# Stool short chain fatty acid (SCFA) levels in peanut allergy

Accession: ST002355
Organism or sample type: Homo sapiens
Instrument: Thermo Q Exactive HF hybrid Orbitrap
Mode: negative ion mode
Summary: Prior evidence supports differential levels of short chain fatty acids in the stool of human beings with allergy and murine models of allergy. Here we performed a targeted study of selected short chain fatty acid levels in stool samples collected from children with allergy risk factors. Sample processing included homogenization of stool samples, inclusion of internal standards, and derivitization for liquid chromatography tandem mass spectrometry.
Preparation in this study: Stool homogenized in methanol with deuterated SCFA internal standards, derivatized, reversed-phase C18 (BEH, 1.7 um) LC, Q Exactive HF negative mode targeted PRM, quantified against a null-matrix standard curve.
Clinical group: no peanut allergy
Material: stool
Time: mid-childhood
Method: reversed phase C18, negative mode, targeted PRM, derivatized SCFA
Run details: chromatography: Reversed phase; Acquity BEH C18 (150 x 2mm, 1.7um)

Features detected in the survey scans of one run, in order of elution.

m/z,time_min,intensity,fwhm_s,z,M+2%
258.1059,8.76,6.7e3,15,-,-
266.9940,8.76,6.0e3,10,-,-
167.1065,8.76,2.0e4,15,-,-
266.0778,8.76,1.7e4,3,-,-
356.1108,8.76,9.1e3,2,-,-
385.9383,8.76,6.8e3,43,-,-
419.1065,8.76,6.7e3,3,-,-
183.0264,8.76,6.2e3,14,-,-
213.1124,8.77,1.1e4,16,-,-
444.8904,8.77,7.4e3,22,-,-
169.0495,8.77,6.3e3,9,-,-
415.0594,8.77,6.0e3,3,-,-
210.9827,8.78,5.9e3,10,-,-
339.9079,8.79,9.0e3,42,-,-
235.8607,8.79,7.7e3,30,-,-
156.0654,8.79,6.1e3,13,-,-
312.9348,8.79,6.6e3,21,-,-
237.8969,8.79,6.4e3,15,-,-
393.8931,8.80,6.2e3,16,-,-
168.9190,8.80,7.0e3,58,-,-
212.9100,8.80,7.0e3,4,-,-
295.0793,8.80,6.5e3,7,-,-
225.9149,8.80,6.2e3,9,-,-
309.8695,8.80,6.8e3,5,-,-
267.8724,8.81,1.3e4,3,-,-
229.1438,8.81,6.4e3,13,-,-
425.1248,8.82,1.3e4,15,-,-
267.8475,8.82,1.3e4,62,-,-
271.1547,8.82,1.1e4,8,-,-
233.9657,8.82,7.6e3,2,-,-
349.1086,8.82,1.1e4,6,-,-
373.9045,8.82,6.1e3,7,-,-
353.1423,8.83,1.9e4,10,-,-
323.1681,8.83,6.7e3,8,-,-
315.8770,8.83,6.4e3,6,-,-
352.9116,8.83,5.9e3,10,-,-
455.0951,8.83,2.0e4,3,-,-
416.2286,8.83,9.7e3,4,-,-
345.1701,8.83,8.8e3,6,-,-
464.8778,8.83,6.7e3,19,-,-
234.1574,8.83,6.3e3,12,-,-
164.0454,8.83,5.9e3,10,-,-
352.8530,8.84,2.1e4,63,-,-
174.9961,8.84,1.5e4,10,-,-
239.9344,8.84,6.6e3,10,-,-
363.8689,8.84,1.1e4,61,-,-
307.1183,8.84,6.8e3,2,-,-
338.0990,8.84,6.5e3,3,-,-
252.8829,8.84,6.4e3,4,-,-
292.0935,8.85,1.4e4,3,-,-
344.1249,8.85,8.4e3,19,-,-
288.8581,8.85,5.9e3,4,-,-
273.1339,8.85,8.5e3,45,-,-
187.0601,8.85,5.9e3,6,-,-
154.9949,8.85,7.6e3,53,-,-
254.9051,8.85,7.0e3,22,-,-
165.8932,8.87,1.4e4,59,-,-
180.0292,8.87,1.2e4,16,-,-
242.8743,8.87,1.2e4,6,-,-
196.9209,8.87,8.2e3,59,-,-
222.9054,8.87,6.4e3,12,-,-
257.1389,8.87,2.1e4,8,-,-
447.1429,8.87,6.1e3,5,-,-
237.9554,8.87,6.1e3,18,-,-
183.0264,8.88,6.6e3,5,-,-
259.1183,8.88,6.0e3,6,-,-
342.8724,8.89,6.5e3,3,-,-
167.8355,8.89,1.0e4,45,-,-
369.9050,8.89,9.6e3,55,-,-
267.8864,8.89,6.8e3,6,-,-
387.8757,8.89,6.3e3,3,-,-
217.1629,8.90,9.0e3,2,-,-
280.0878,8.90,6.2e3,3,-,-
279.9541,8.90,6.1e3,3,-,-
322.1403,8.91,9.0e3,3,-,-
464.8777,8.91,6.4e3,3,-,-
323.1681,8.92,6.9e3,5,-,-
340.2026,8.92,6.0e3,2,-,-
159.1014,8.92,1.8e4,16,-,-
162.0184,8.92,6.9e3,2,-,-
324.1720,8.93,8.0e3,2,-,-
377.2176,8.93,6.8e3,13,-,-
464.1163,8.93,2.0e4,3,-,-
350.9232,8.93,6.5e3,8,-,-
437.0976,8.93,1.7e4,3,-,-
257.1753,8.93,8.1e3,14,-,-
439.0944,8.93,7.2e3,2,-,-
361.2016,8.94,1.0e4,3,-,-
181.9308,8.94,6.9e3,26,-,-
373.9045,8.94,5.9e3,9,-,-
371.1165,8.94,1.7e4,5,-,-
425.1612,8.94,1.5e4,7,-,-
359.1700,8.94,1.1e4,7,-,-
275.9056,8.94,7.5e3,9,-,-
165.9295,8.94,6.8e3,18,-,-
439.1402,8.95,1.4e4,11,-,-
359.1332,8.95,6.6e3,3,-,-
452.1935,8.95,1.2e4,3,-,-
299.0807,8.95,7.3e3,1,-,-
168.0291,8.95,7.1e3,5,-,-
307.8898,8.96,1.0e4,59,-,-
265.9101,8.96,7.0e3,18,-,-
203.0554,8.96,6.6e3,7,-,-
344.1249,8.96,6.2e3,2,-,-
305.0978,8.96,1.4e4,5,-,-
292.9863,8.96,8.4e3,44,-,-
403.8778,8.96,7.5e3,35,-,-
163.9401,8.96,6.2e3,6,-,-
352.9116,8.96,6.1e3,4,-,-
239.9344,8.96,6.0e3,7,-,-
411.8542,8.97,6.8e3,8,-,-
364.0911,8.97,6.7e3,2,-,-
430.9277,8.97,6.5e3,9,-,-
363.0049,8.97,2.1e4,3,-,-
365.0023,8.97,1.4e4,3,-,-
322.8862,8.97,1.3e4,25,-,-
238.1135,8.97,8.2e3,3,-,-
178.8142,8.97,7.3e3,20,-,-
313.8801,8.97,6.7e3,2,-,-
247.8896,8.97,6.4e3,6,-,-
424.9110,8.97,6.3e3,9,-,-
310.1559,8.97,6.2e3,5,-,-
250.8869,8.98,1.4e4,62,-,-
324.0727,8.98,7.6e3,2,-,-
299.1594,8.98,2.1e4,4,-,-
402.0889,8.98,2.1e4,3,-,-
267.1117,8.98,1.5e4,3,-,-
356.1614,8.98,1.1e4,11,-,-
259.1546,8.98,1.0e4,4,-,-
180.9291,8.98,9.6e3,18,-,-
411.0365,8.98,9.0e3,3,-,-
340.2026,8.98,8.2e3,13,-,-
273.1703,8.98,8.1e3,5,-,-
447.1430,8.98,7.5e3,8,-,-
380.1070,8.98,6.6e3,1,-,-
210.9827,8.98,6.0e3,3,-,-
344.1437,8.99,1.4e4,3,-,-
396.0719,8.99,1.1e4,3,-,-
197.9221,8.99,7.4e3,37,-,-
209.0116,8.99,7.1e3,9,-,-
385.1322,8.99,6.8e3,25,-,-
314.1683,8.99,6.3e3,13,-,-
212.9100,8.99,6.3e3,3,-,-
409.1297,8.99,2.2e4,5,-,-
373.1321,8.99,8.0e3,4,-,-
415.2155,8.99,7.4e3,2,-,-
244.8875,8.99,6.2e3,8,-,-
388.8779,8.99,5.9e3,5,-,-
169.0495,8.99,6.6e3,9,-,-
173.0444,9.00,6.8e3,2,-,-
198.9217,9.00,6.5e3,5,-,-
261.8504,9.00,1.4e4,62,-,-
187.0601,9.00,6.5e3,8,-,-
357.1546,9.01,6.2e3,8,-,-
433.8361,9.01,6.6e3,7,-,-
299.1591,9.02,2.1e4,1,-,-
343.1381,9.02,1.2e4,6,-,-
255.1233,9.02,7.2e3,5,-,-
386.8618,9.02,7.2e3,23,-,-
437.8477,9.02,6.9e3,6,-,-
477.1170,9.02,6.8e3,3,-,-
315.8326,9.02,6.4e3,4,-,-
214.0178,9.02,8.7e3,25,-,-
344.1249,9.03,7.0e3,9,-,-
227.0529,9.03,6.2e3,3,-,-
191.0703,9.03,6.1e3,10,-,-
279.9541,9.03,5.9e3,7,-,-
159.9806,9.03,7.8e3,13,-,-
187.9408,9.03,7.5e3,20,-,-
369.1735,9.03,6.6e3,9,-,-
162.8379,9.03,6.3e3,14,-,-
312.0988,9.03,7.6e3,4,-,-
460.0855,9.03,7.4e3,5,-,-
299.1593,9.04,2.1e4,2,-,-
362.8745,9.05,1.3e4,64,-,-
371.1892,9.05,5.9e3,5,-,-
349.1086,9.06,7.0e3,2,-,-
287.1496,9.06,5.9e3,6,-,-
328.1300,9.06,8.6e3,7,-,-
173.1172,9.06,8.9e3,35,-,-
162.0184,9.06,7.5e3,6,-,-
185.0421,9.06,6.9e3,16,-,-
201.0759,9.06,6.1e3,11,-,-
177.9045,9.07,6.1e3,2,-,-
271.0641,9.07,6.0e3,7,-,-
373.1490,9.07,6.0e3,7,-,-
425.1611,9.07,1.6e4,4,-,-
174.9963,9.07,1.4e4,12,-,-
401.1209,9.08,1.5e4,3,-,-
452.1933,9.09,1.0e4,2,-,-
393.8931,9.09,7.1e3,5,-,-
470.1422,9.09,1.1e4,2,-,-
369.1372,9.09,9.5e3,31,-,-
295.8812,9.09,6.7e3,2,-,-
382.8608,9.09,6.2e3,5,-,-
259.9088,9.09,6.2e3,8,-,-
344.9783,9.10,1.1e4,4,-,-
488.0803,9.10,8.6e3,15,-,-
297.0616,9.10,1.6e4,15,-,-
174.9139,9.10,1.5e4,26,-,-
257.8186,9.10,1.3e4,59,-,-
393.0985,9.10,1.0e4,4,-,-
365.8884,9.10,1.0e4,8,-,-
392.8692,9.10,8.6e3,52,-,-
235.8614,9.10,7.9e3,18,-,-
297.2464,9.10,7.0e3,2,-,-
275.9056,9.10,6.5e3,9,-,-
174.9974,9.10,6.3e3,2,-,-
185.1172,9.10,6.0e3,12,-,-
442.1474,9.11,1.9e4,3,-,-
299.0952,9.11,6.3e3,6,-,-
295.0793,9.11,6.3e3,4,-,-
339.1265,9.11,2.0e4,20,-,-
369.1913,9.11,6.3e3,3,-,-
283.1336,9.12,7.6e3,3,-,-
162.8922,9.12,5.9e3,5,-,-
215.0090,9.13,2.0e4,4,-,-
379.1191,9.13,1.7e4,7,-,-
470.2752,9.13,1.7e4,2,-,-
218.9695,9.13,6.9e3,11,-,-
186.1125,9.13,5.9e3,2,-,-
297.2438,9.14,1.3e4,13,-,-
262.0465,9.14,1.3e4,3,-,-
492.2573,9.14,1.2e4,2,-,-
449.1223,9.14,6.9e3,3,-,-
371.1891,9.14,6.7e3,5,-,-
222.0513,9.14,6.2e3,2,-,-
168.0291,9.14,6.0e3,3,-,-
151.0388,9.14,1.8e4,19,-,-
315.1436,9.14,1.4e4,10,-,-
324.1751,9.14,1.1e4,3,-,-
239.9344,9.14,7.0e3,3,-,-
285.1161,9.15,2.2e4,3,-,-
443.0951,9.15,1.8e4,3,-,-
255.8215,9.15,1.2e4,60,-,-
169.8325,9.15,8.5e3,57,-,-
478.1321,9.15,8.4e3,3,-,-
312.9348,9.15,6.2e3,7,-,-
451.1131,9.16,1.0e4,3,-,-
451.2696,9.16,1.2e4,2,-,-
405.2641,9.16,7.8e3,1,-,-
263.8888,9.16,7.2e3,5,-,-
390.9009,9.16,6.6e3,7,-,-
160.9342,9.17,1.4e4,21,-,-
408.2232,9.17,1.2e4,2,-,-
190.9462,9.17,1.1e4,37,-,-
325.1474,9.17,8.8e3,27,-,-
254.9051,9.17,6.4e3,1,-,-
288.9141,9.17,6.4e3,3,-,-
237.1005,9.17,9.9e3,2,-,-
398.8860,9.17,8.5e3,12,-,-
154.9893,9.17,7.9e3,51,-,-
170.8321,9.17,7.2e3,32,-,-
249.9340,9.17,6.5e3,5,-,-
425.1247,9.18,7.1e3,2,-,-
397.0777,9.18,6.3e3,2,-,-
187.8725,9.18,6.0e3,2,-,-
425.0956,9.18,8.2e3,3,-,-
201.9052,9.19,1.7e4,61,-,-
268.8680,9.19,7.2e3,16,-,-
181.9366,9.19,6.4e3,7,-,-
403.8778,9.19,6.2e3,4,-,-
185.0421,9.19,6.1e3,3,-,-
247.8895,9.19,6.0e3,2,-,-
362.8749,9.19,1.0e4,6,-,-
400.9087,9.19,9.1e3,46,-,-
169.0494,9.19,8.7e3,3,-,-
373.1491,9.19,8.4e3,5,-,-
403.1346,9.19,8.4e3,3,-,-
171.1015,9.19,7.8e3,3,-,-
459.8837,9.19,6.8e3,2,-,-
275.0744,9.20,2.3e4,4,-,-
392.8692,9.20,6.1e3,4,-,-
335.1470,9.20,2.1e4,3,-,-
328.1300,9.20,7.8e3,3,-,-
242.8743,9.20,1.3e4,5,-,-
292.9864,9.20,9.3e3,14,-,-
319.8884,9.20,7.7e3,5,-,-
434.1306,9.21,1.5e4,15,-,-
209.0844,9.21,1.4e4,4,-,-
152.0340,9.21,1.2e4,5,-,-
417.1115,9.21,1.1e4,2,-,-
165.9294,9.21,7.3e3,2,-,-
159.9806,9.21,6.3e3,4,-,-
339.0523,9.22,1.4e4,4,-,-
444.8904,9.22,8.4e3,8,-,-
224.9985,9.22,2.0e4,4,-,-
174.9145,9.22,1.4e4,5,-,-
367.1355,9.22,1.2e4,16,-,-
209.9181,9.22,1.2e4,7,-,-
356.1145,9.23,9.2e3,17,-,-
457.0635,9.24,2.2e4,4,-,-
345.0562,9.24,1.4e4,4,-,-
187.0601,9.24,1.1e4,3,-,-
359.1403,9.24,2.0e4,3,-,-
396.8905,9.24,1.9e4,79,-,-
284.1309,9.25,2.1e4,4,-,-
327.0840,9.25,2.0e4,5,-,-
342.1303,9.25,1.8e4,4,-,-
297.1162,9.25,1.8e4,5,-,-
382.0508,9.25,1.8e4,4,-,-
283.2187,9.25,1.7e4,3,-,-
385.1321,9.25,1.6e4,3,-,-
160.9142,9.25,1.6e4,6,-,-
488.3437,9.25,1.6e4,2,-,-
358.1466,9.26,2.1e4,4,-,-
415.0726,9.26,1.9e4,4,-,-
346.0458,9.26,1.9e4,5,-,-
174.9961,9.26,1.8e4,13,-,-
325.9057,9.26,1.2e4,7,-,-
451.2692,9.27,2.2e4,2,-,-
241.1350,9.27,1.8e4,3,-,-
321.1759,9.27,1.7e4,3,-,-
405.2641,9.27,1.7e4,2,-,-
323.9087,9.27,2.0e4,60,-,-
278.1177,9.27,1.6e4,2,-,-
298.1519,9.28,2.0e4,5,-,-
226.1098,9.28,1.6e4,19,-,-
289.1532,9.28,1.3e4,2,-,-
257.1024,9.28,1.5e4,13,-,-
390.8737,9.28,9.1e3,13,-,-
317.8916,9.28,1.5e4,13,-,-
201.1486,9.28,1.4e4,2,-,-
227.0376,9.28,1.3e4,3,-,-
362.8748,9.28,1.3e4,12,-,-
339.1629,9.28,9.7e3,13,-,-
209.9345,9.28,8.6e3,11,-,-
365.8885,9.28,7.8e3,9,-,-
385.0896,9.29,1.3e4,2,-,-
315.1436,9.29,1.2e4,5,-,-
294.9844,9.29,1.1e4,11,-,-
229.1438,9.29,8.9e3,4,-,-
245.2306,9.29,2.1e4,2,-,-
261.8504,9.29,1.6e4,15,-,-
469.9121,9.29,1.1e4,12,-,-
210.9362,9.29,1.0e4,12,-,-
224.9119,9.29,7.3e3,3,-,-
345.1543,9.29,7.0e3,3,-,-
312.9347,9.29,6.5e3,4,-,-
219.9493,9.30,8.6e3,11,-,-
213.1123,9.30,7.1e3,1,-,-
390.9008,9.30,6.0e3,2,-,-
329.8377,9.30,1.2e4,2,-,-
432.8645,9.30,7.6e3,11,-,-
159.9806,9.30,6.4e3,6,-,-
209.8329,9.31,1.6e4,11,-,-
282.1089,9.31,7.9e3,2,-,-
237.1004,9.31,9.1e3,3,-,-
313.1111,9.31,8.2e3,12,-,-
209.9181,9.31,7.6e3,11,-,-
156.0653,9.31,6.1e3,3,-,-
297.0605,9.32,1.7e4,8,-,-
309.8791,9.32,9.8e3,11,-,-
420.8407,9.32,9.3e3,11,-,-
305.9170,9.32,7.4e3,5,-,-
212.1000,9.32,7.3e3,4,-,-
356.1613,9.32,6.5e3,2,-,-
339.9082,9.32,6.5e3,5,-,-
244.8969,9.32,6.3e3,4,-,-
383.1107,9.32,1.6e4,3,-,-
361.2016,9.32,1.4e4,4,-,-
431.0771,9.32,9.6e3,3,-,-
157.0493,9.32,9.0e3,13,-,-
239.1282,9.32,7.8e3,2,-,-
342.1456,9.32,7.1e3,10,-,-
455.0748,9.32,7.0e3,2,-,-
316.8868,9.32,6.3e3,6,-,-
273.1703,9.33,1.6e4,4,-,-
361.1288,9.33,1.1e4,3,-,-
491.0858,9.33,8.3e3,11,-,-
226.0284,9.33,8.3e3,3,-,-
332.9941,9.33,8.3e3,2,-,-
185.0808,9.33,7.7e3,13,-,-
218.9695,9.33,7.5e3,10,-,-
187.8725,9.33,7.2e3,9,-,-
175.0600,9.33,7.0e3,2,-,-
160.8408,9.33,6.9e3,4,-,-
257.8186,9.33,1.3e4,12,-,-
297.9001,9.33,1.0e4,13,-,-
300.1024,9.33,8.4e3,3,-,-
389.8910,9.33,6.8e3,4,-,-
209.0116,9.33,6.1e3,3,-,-
316.9053,9.34,7.7e3,4,-,-
170.8321,9.34,6.1e3,8,-,-
271.1547,9.35,1.6e4,4,-,-
301.9175,9.35,1.2e4,11,-,-
152.0340,9.35,1.1e4,9,-,-
255.8215,9.35,1.2e4,11,-,-
228.9933,9.35,6.4e3,5,-,-
342.2127,9.35,2.0e4,5,-,-
215.0090,9.35,1.8e4,1,-,-
168.0290,9.35,1.5e4,13,-,-
160.9342,9.35,1.3e4,15,-,-
375.8772,9.35,1.3e4,13,-,-
426.1162,9.35,1.2e4,2,-,-
250.1443,9.35,1.1e4,12,-,-
379.2332,9.35,9.4e3,13,-,-
162.0184,9.35,9.0e3,9,-,-
277.1837,9.35,8.6e3,12,-,-
167.8355,9.35,8.2e3,9,-,-
